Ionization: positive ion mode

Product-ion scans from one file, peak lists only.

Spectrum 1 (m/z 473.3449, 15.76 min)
<pre>
473.3442 1000
</pre>

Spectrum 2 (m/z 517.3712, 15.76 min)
<pre>
517.3702 1000
</pre>

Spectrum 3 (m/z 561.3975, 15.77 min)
<pre>
561.3968 1000
</pre>

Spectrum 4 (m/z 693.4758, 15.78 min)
<pre>
693.4744 1000
</pre>

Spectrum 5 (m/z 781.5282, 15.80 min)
<pre>
781.5273 1000
</pre>

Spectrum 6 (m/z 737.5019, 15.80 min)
<pre>
737.5016 1000
</pre>

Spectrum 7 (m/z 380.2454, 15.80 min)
<pre>
217.4320 12
380.2451 1000
</pre>

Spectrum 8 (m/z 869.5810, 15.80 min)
<pre>
869.5798 1000
</pre>

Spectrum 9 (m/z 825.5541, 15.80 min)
<pre>
825.5530 1000
</pre>

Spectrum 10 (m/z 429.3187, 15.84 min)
<pre>
317.1358 6
371.1643 17
383.1567 10
401.1668 26
419.1790 18
429.3200 1000
</pre>

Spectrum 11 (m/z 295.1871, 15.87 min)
<pre>
60.0810 1000
84.9596 69
90.9768 65
158.9642 31
174.9005 54
190.8723 27
192.9119 51
204.0877 41
208.8821 102
220.9036 27
226.8965 67
236.8773 112
248.9007 85
250.8923 99
254.8886 78
266.9116 45
268.9032 86
280.9235 32
</pre>

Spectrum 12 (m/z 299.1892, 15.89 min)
<pre>
56.9650 44
267.1626 185
285.1732 1000
286.1766 56
299.1895 136
</pre>

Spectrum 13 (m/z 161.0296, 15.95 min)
<pre>
95.0081 27
96.9376 79
97.0039 61
113.0189 124
114.9481 31
115.0145 1000
119.0180 34
127.0345 402
129.0301 931
133.0251 91
146.9742 48
147.0146 50
147.0408 71
</pre>

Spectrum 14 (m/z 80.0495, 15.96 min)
<pre>
53.0387 8
80.0494 1000
</pre>

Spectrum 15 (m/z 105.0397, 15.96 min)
<pre>
60.0445 118
70.0652 584
88.0756 1000
</pre>
